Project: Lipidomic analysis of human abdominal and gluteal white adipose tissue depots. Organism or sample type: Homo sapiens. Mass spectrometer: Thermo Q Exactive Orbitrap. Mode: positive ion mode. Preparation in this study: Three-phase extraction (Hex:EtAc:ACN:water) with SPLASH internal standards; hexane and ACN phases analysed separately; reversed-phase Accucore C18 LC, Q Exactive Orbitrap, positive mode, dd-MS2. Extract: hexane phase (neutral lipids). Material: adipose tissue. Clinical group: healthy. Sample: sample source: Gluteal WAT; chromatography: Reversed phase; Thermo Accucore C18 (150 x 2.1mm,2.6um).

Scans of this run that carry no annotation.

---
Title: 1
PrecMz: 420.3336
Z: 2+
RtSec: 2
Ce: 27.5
mz: [83.0863, 89.0604, 95.0862, 96.9623, 107.0860, 109.1017, 121.1017, 133.0863, 135.1172, 151.0969, 153.1277, 191.1799, 195.1233, 294.8790]
intensity: [205, 360, 234, 178, 154, 230, 240, 339, 954, 194, 288, 557, 999, 156]

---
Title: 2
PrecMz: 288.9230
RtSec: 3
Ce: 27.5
mz: [90.9774, 220.9351]
intensity: [999, 122]

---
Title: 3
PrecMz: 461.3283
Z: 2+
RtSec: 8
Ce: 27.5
mz: [66.1535, 83.0864, 89.0604, 107.0709, 107.0862, 121.1018, 133.0864, 135.1172, 149.1175, 149.1331, 177.1125, 191.1801, 195.1235, 327.2018]
intensity: [382, 133, 999, 115, 156, 230, 971, 903, 185, 108, 303, 196, 119, 123]

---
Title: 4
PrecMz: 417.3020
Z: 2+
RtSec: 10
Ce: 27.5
mz: [66.0887, 82.9456, 83.0863, 89.0605, 107.0861, 121.1016, 133.0864, 135.1173, 149.1178, 177.1127, 191.1799, 220.9355, 239.1496, 327.2017]
intensity: [574, 162, 130, 999, 180, 224, 920, 838, 139, 260, 159, 147, 128, 145]

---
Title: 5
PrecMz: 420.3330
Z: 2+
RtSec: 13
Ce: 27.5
mz: [66.2708, 83.0863, 89.0604, 95.0862, 107.0862, 109.1018, 121.1017, 133.0863, 135.1172, 151.0968, 153.1279, 164.9211, 191.1799, 195.1233]
intensity: [152, 147, 318, 220, 190, 133, 186, 252, 985, 217, 216, 129, 518, 999]

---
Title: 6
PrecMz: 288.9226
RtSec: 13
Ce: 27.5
mz: [90.9774, 220.9351]
intensity: [999, 127]

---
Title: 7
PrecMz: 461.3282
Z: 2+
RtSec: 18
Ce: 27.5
mz: [66.1544, 66.1563, 83.0862, 89.0604, 96.9636, 107.0860, 121.1016, 133.0863, 135.1172, 149.1176, 149.1329, 177.1126, 191.1800, 327.2016]
intensity: [100, 276, 125, 999, 179, 165, 177, 787, 684, 144, 160, 131, 218, 122]

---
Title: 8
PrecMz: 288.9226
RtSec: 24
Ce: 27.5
mz: [90.9774, 220.9350]
intensity: [999, 106]

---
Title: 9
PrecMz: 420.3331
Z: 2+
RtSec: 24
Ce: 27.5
mz: [66.3345, 83.0863, 89.0604, 95.0862, 107.0862, 109.1018, 121.1017, 133.0864, 135.1173, 151.0970, 153.1279, 191.1799, 195.1233, 294.8789]
intensity: [147, 186, 394, 238, 132, 165, 241, 233, 980, 234, 186, 436, 999, 135]

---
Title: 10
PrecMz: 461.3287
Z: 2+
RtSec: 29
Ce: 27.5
mz: [65.7416, 65.7436, 83.0862, 89.0604, 96.9650, 107.0861, 121.1017, 133.0863, 135.1172, 149.1177, 149.1329, 177.1127, 191.1800, 283.1761]
intensity: [338, 252, 114, 999, 180, 153, 185, 904, 782, 175, 142, 218, 222, 108]

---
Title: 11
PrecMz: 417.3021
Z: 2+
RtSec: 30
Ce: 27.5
mz: [82.9456, 89.0604, 96.9631, 107.0861, 121.1018, 133.0864, 135.1173, 177.1127, 191.1801, 220.9351, 239.1500, 283.1761, 327.2028, 357.1482]
intensity: [160, 907, 661, 174, 164, 978, 999, 235, 248, 154, 179, 221, 160, 191]

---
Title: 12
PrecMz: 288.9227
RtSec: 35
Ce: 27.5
mz: [90.9774, 220.9351]
intensity: [999, 118]

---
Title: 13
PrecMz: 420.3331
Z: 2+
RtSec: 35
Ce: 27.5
mz: [83.0864, 89.0604, 95.0862, 107.0862, 109.1018, 121.1016, 133.0863, 135.1172, 151.0969, 153.1278, 191.1799, 195.1233, 209.1905, 294.8799]
intensity: [159, 347, 200, 146, 175, 199, 278, 995, 195, 208, 421, 999, 166, 163]

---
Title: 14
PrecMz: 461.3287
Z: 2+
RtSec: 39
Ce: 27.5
mz: [66.3335, 66.3355, 83.0863, 89.0604, 96.9646, 107.0860, 121.1018, 133.0864, 135.1173, 149.1174, 164.9208, 177.1132, 191.1800, 371.2287]
intensity: [238, 206, 132, 987, 185, 145, 153, 999, 931, 193, 110, 329, 246, 108]

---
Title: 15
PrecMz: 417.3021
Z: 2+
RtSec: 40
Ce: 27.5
mz: [66.3349, 82.9457, 83.0863, 89.0604, 90.9773, 96.9620, 96.9650, 133.0863, 135.1173, 164.9213, 191.1797, 239.1501, 283.1758, 357.1482]
intensity: [441, 154, 195, 960, 178, 185, 189, 999, 835, 158, 283, 172, 243, 155]

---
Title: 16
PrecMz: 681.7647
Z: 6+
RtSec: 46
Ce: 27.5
mz: [283.1761, 296.9076, 309.1917, 327.2024, 353.2181, 592.7733, 635.3870, 938.1458, 1716.5242, 1780.7186, 2060.1345, 3153.3831, 3162.2151]
intensity: [999, 531, 934, 908, 583, 490, 534, 535, 685, 657, 569, 607, 573]

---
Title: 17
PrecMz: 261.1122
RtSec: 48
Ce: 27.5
mz: [217.1052, 243.1015, 261.1126]
intensity: [59, 212, 999]

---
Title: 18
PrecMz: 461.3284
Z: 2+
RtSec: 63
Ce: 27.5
mz: [65.7377, 89.0604, 96.9650, 107.0861, 119.0860, 120.0894, 121.1017, 133.0863, 135.0809, 135.1172, 136.0842, 177.1128, 191.1797, 364.3155]
intensity: [435, 999, 138, 199, 750, 383, 184, 885, 143, 761, 114, 238, 229, 125]

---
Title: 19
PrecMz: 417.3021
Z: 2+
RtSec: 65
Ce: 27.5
mz: [66.0810, 80.9486, 82.9457, 83.0862, 89.0604, 121.1017, 133.0864, 135.1174, 149.1328, 177.1127, 191.1799, 239.1495, 283.1754, 357.1475]
intensity: [460, 243, 157, 128, 703, 130, 708, 500, 132, 219, 186, 170, 146, 999]

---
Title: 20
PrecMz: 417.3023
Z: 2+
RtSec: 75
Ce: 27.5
mz: [80.9486, 82.9456, 83.0863, 89.0604, 96.9637, 107.0860, 133.0864, 135.1172, 149.1174, 177.1125, 191.1805, 239.1492, 283.1758, 327.2017]
intensity: [447, 205, 112, 973, 533, 158, 751, 999, 186, 249, 344, 188, 174, 126]

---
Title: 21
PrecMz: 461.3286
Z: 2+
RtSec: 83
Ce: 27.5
mz: [66.4529, 80.9486, 89.0604, 95.0862, 96.9641, 107.0708, 107.0860, 119.0861, 121.1017, 133.0863, 135.1172, 149.1176, 177.1127, 191.1800]
intensity: [362, 153, 908, 114, 175, 117, 168, 100, 143, 999, 768, 171, 175, 260]

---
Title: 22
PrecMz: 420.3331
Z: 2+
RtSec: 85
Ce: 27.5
mz: [66.3366, 80.9486, 89.0604, 95.0862, 109.1019, 121.1017, 133.0863, 135.1172, 153.1280, 164.9209, 191.1798, 195.1233, 219.1749, 294.8796]
intensity: [191, 156, 297, 300, 232, 254, 283, 894, 247, 145, 373, 999, 161, 170]

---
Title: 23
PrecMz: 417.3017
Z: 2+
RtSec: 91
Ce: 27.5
mz: [66.3292, 66.3312, 80.9487, 82.9456, 83.0863, 89.0605, 96.9629, 107.0863, 121.1017, 133.0864, 135.1173, 149.1178, 283.1752, 327.2021]
intensity: [221, 267, 205, 184, 138, 999, 139, 201, 269, 837, 689, 155, 185, 133]

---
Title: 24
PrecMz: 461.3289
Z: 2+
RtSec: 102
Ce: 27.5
mz: [83.0863, 89.0604, 96.9618, 96.9653, 107.0863, 119.0862, 121.1016, 133.0863, 135.1174, 149.1178, 149.1329, 177.1126, 191.1800, 283.1756]
intensity: [148, 999, 139, 218, 94, 130, 269, 965, 694, 204, 125, 223, 152, 101]

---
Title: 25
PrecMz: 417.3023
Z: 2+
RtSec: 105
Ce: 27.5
mz: [66.4535, 80.9486, 82.9456, 89.0604, 96.9650, 121.1016, 133.0864, 135.1173, 177.1126, 191.1801, 220.9349, 239.1497, 283.1763, 357.1480]
intensity: [407, 237, 231, 999, 150, 153, 785, 740, 280, 224, 139, 198, 140, 235]

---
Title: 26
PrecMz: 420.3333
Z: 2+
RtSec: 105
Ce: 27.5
mz: [66.3383, 83.0863, 89.0604, 95.0862, 107.0861, 109.1018, 121.1017, 133.0864, 135.1173, 151.0970, 153.1278, 191.1799, 195.1233, 294.8791]
intensity: [120, 124, 315, 189, 145, 138, 216, 231, 999, 163, 216, 330, 900, 193]

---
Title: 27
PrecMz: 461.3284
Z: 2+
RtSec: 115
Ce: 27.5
mz: [65.8495, 80.9485, 89.0604, 96.9635, 107.0708, 107.0860, 119.0861, 121.1016, 133.0863, 135.1172, 149.1174, 177.1125, 191.1798, 327.2020]
intensity: [557, 151, 986, 281, 113, 163, 102, 159, 999, 837, 194, 222, 229, 103]

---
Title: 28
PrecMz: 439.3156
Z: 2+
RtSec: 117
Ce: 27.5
mz: [65.9194, 81.0706, 83.0863, 89.0604, 95.0861, 96.9629, 109.1017, 121.1017, 133.0863, 134.0896, 135.1172, 149.1178, 177.1126, 239.1495]
intensity: [262, 222, 150, 999, 129, 159, 141, 204, 938, 131, 650, 158, 251, 232]

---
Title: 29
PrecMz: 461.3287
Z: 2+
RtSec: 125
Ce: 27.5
mz: [66.3409, 66.3428, 66.3441, 89.0604, 96.9629, 107.0862, 119.0860, 121.1018, 133.0863, 135.1172, 149.1176, 177.1126, 191.1800, 239.1497]
intensity: [264, 124, 123, 999, 158, 117, 183, 215, 835, 845, 147, 242, 215, 128]

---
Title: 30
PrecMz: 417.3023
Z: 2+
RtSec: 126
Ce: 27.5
mz: [66.3406, 66.3426, 80.9486, 82.9456, 83.0862, 89.0603, 121.1015, 133.0862, 135.1172, 177.1127, 191.1799, 239.1492, 283.1755, 357.1483]
intensity: [255, 189, 206, 194, 192, 999, 175, 875, 854, 229, 201, 174, 249, 310]
